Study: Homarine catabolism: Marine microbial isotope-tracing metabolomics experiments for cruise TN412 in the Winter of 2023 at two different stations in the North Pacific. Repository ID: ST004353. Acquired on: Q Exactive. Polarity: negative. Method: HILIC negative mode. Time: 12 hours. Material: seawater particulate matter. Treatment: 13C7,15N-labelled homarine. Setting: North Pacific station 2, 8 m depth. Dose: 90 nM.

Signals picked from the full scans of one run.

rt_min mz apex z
2.90 119.024 1.8e5 -
2.90 174.078 1.5e5 -
2.90 115.029 1.5e5 -
2.90 200.094 1.5e5 -
2.90 173.046 1.4e5 -
2.90 184.062 1.4e5 -
2.90 158.072 1.4e5 -
2.90 151.062 1.4e5 -
2.90 123.067 1.3e5 -
2.90 191.093 1.3e5 -
2.90 164.082 1.3e5 -
2.90 228.089 1.3e5 -
2.90 210.078 1.3e5 -
2.90 156.056 1.3e5 -
2.90 174.067 1.2e5 -
2.90 188.094 1.1e5 -
2.90 117.045 1.1e5 -
2.90 95.060 1.1e5 -
2.90 117.020 1.1e5 -
2.90 196.062 1.1e5 -
2.90 204.089 1.1e5 -
2.90 201.078 1.1e5 -
2.90 201.089 1.0e5 -
2.90 147.030 1.0e5 -
2.90 150.030 9.9e4 -
2.90 230.105 9.5e4 -
2.90 211.073 9.3e4 -
2.90 93.045 9.1e4 -
2.90 176.082 9.0e4 -
2.90 94.040 8.9e4 -
2.90 137.046 8.6e4 -
2.90 172.070 8.4e4 -
2.90 179.057 7.9e4 -
2.90 187.073 7.8e4 -
2.90 200.057 7.7e4 -
2.90 224.094 7.5e4 -
2.90 178.061 7.4e4 -
2.90 205.073 7.3e4 -
2.90 149.082 7.2e4 -
2.90 176.093 7.2e4 -
2.90 134.054 7.2e4 -
2.90 227.105 7.0e4 -
2.90 93.028 6.8e4 -
2.90 189.089 6.4e4 -
2.90 129.045 6.4e4 -
2.90 197.083 6.3e4 -
2.90 96.044 6.3e4 -
2.90 176.057 6.2e4 -
2.90 192.089 5.8e4 -
2.90 160.087 5.8e4 -
2.90 242.105 5.5e4 -
2.90 132.019 5.5e4 -
2.90 178.073 5.2e4 -
2.90 170.046 5.1e4 -
2.90 152.082 5.0e4 -
2.90 212.017 4.9e4 -
2.90 134.046 4.6e4 -
2.92 114.935 7.1e4 -
2.92 61.036 6.4e4 -
2.92 337.906 4.2e4 -
2.93 272.019 5.8e4 -
2.95 104.024 1.5e5 -
2.95 98.035 1.3e5 -
2.95 83.043 7.0e4 -
2.95 179.093 4.7e4 -
2.95 116.034 4.5e4 -
2.98 87.044 2.4e5 -
2.98 164.065 4.3e4 -
2.99 66.009 4.3e5 -
2.99 162.078 2.3e5 -
2.99 76.987 2.2e5 -
2.99 69.008 2.0e5 -
2.99 111.019 1.3e5 -
2.99 139.050 1.0e5 -
2.99 134.059 8.7e4 -
2.99 140.046 8.1e4 -
2.99 85.040 7.5e4 -
2.99 76.003 7.4e4 -
2.99 176.057 5.5e4 -
2.99 137.071 5.3e4 -
2.99 212.236 5.1e4 -
2.99 72.992 4.8e4 -
2.99 141.066 4.7e4 -
3.01 97.040 2.7e5 -
3.01 137.035 1.1e5 -
3.01 166.062 1.0e5 -
3.01 113.035 9.3e4 -
3.02 116.024 3.0e5 -
3.02 135.067 2.8e5 -
3.02 119.060 2.2e5 -
3.02 213.089 1.6e5 -
3.02 158.046 1.4e5 -
3.02 108.039 1.3e5 -
3.02 143.035 1.1e5 -
3.02 142.040 1.0e5 -
3.02 155.036 9.8e4 -
3.02 119.048 9.1e4 -
3.02 119.035 9.0e4 -
3.02 103.029 6.9e4 -
3.02 147.056 6.6e4 -
3.02 139.062 6.2e4 -
3.02 146.046 5.3e4 -
3.02 149.071 4.9e4 -
3.02 187.098 4.8e4 -
3.02 93.019 4.5e4 -
3.02 124.059 4.4e4 -
3.02 226.965 4.1e4 -
3.07 135.944 1.6e5 -
3.08 122.035 3.2e5 -
3.08 122.071 1.1e5 -
3.08 239.105 8.5e4 -
3.08 237.089 7.2e4 -
3.08 255.100 6.3e4 -
3.08 187.081 5.6e4 -
3.08 61.036 5.5e4 -
3.08 110.071 4.7e4 -
3.10 185.083 1.4e5 -
3.10 218.105 6.5e4 -
3.10 137.054 4.9e4 -
3.10 112.051 4.7e4 -
3.10 122.054 4.7e4 -
3.11 718.761 5.1e4 -
3.13 125.035 1.9e5 -
3.13 74.993 1.0e5 -
3.15 114.935 6.4e4 -
3.18 61.027 6.6e4 -
3.19 824.726 5.0e4 -
3.25 61.002 1.2e5 -
3.25 199.170 4.7e4 -
3.27 127.003 5.6e4 -
3.28 61.017 2.7e5 -
3.28 121.029 1.9e5 -
3.28 209.045 6.3e4 -
3.28 559.815 4.9e4 -
3.30 337.906 6.6e4 -
3.30 272.019 5.2e4 -
3.30 114.935 4.7e4 -
3.30 238.128 4.2e4 -
3.30 96.987 4.1e4 -
3.31 211.912 6.0e4 -
3.33 107.036 3.8e5 -
3.33 146.965 1.5e5 -
3.33 182.012 6.6e4 -
3.39 312.012 5.8e4 -
3.41 325.184 4.6e4 -
3.44 114.935 5.0e4 -
3.45 105.045 4.3e5 -
3.45 112.984 4.8e4 -
3.45 137.046 4.7e4 -
3.50 69.008 1.9e5 -
3.50 134.071 1.5e5 -
3.50 104.024 7.3e4 -
3.50 473.283 7.0e4 -
3.50 123.019 5.4e4 -
3.54 95.975 5.8e4 -
3.54 718.761 4.5e4 -
3.56 61.027 6.6e4 -
3.56 96.987 4.5e4 -
3.59 300.980 4.0e4 -
3.61 122.035 4.1e5 -
3.61 95.024 4.0e5 -
3.61 186.078 3.4e5 -
3.61 159.067 3.3e5 -
3.61 108.056 3.3e5 -
3.61 138.066 3.0e5 -
3.61 175.062 2.9e5 -
3.61 97.040 2.7e5 -
3.61 67.029 2.7e5 -
3.61 134.071 2.7e5 -
3.61 177.078 2.6e5 -
3.61 99.019 2.4e5 -
3.61 69.008 2.4e5 -
3.61 108.019 2.2e5 -
3.61 149.046 2.1e5 -
3.61 161.082 1.9e5 -
3.61 121.040 1.9e5 -
3.61 111.019 1.6e5 -
3.61 76.987 1.5e5 -
3.61 98.035 1.5e5 -
3.61 160.062 1.4e5 -
3.61 148.062 1.4e5 -
3.61 161.046 1.4e5 -
3.61 152.046 1.3e5 -
3.61 94.040 1.3e5 -
3.61 165.077 1.3e5 -
3.61 108.039 1.2e5 -
3.61 187.062 1.2e5 -
3.61 174.078 1.2e5 -
3.61 185.083 1.2e5 -
3.61 202.073 1.2e5 -
3.61 164.082 1.2e5 -
3.61 104.024 1.2e5 -
3.61 213.089 1.1e5 -
3.61 96.008 1.0e5 -
3.61 188.057 9.6e4 -
3.61 119.024 9.5e4 -
3.61 127.050 8.8e4 -
3.61 133.059 8.7e4 -
3.61 151.062 8.4e4 -
3.61 204.089 8.3e4 -
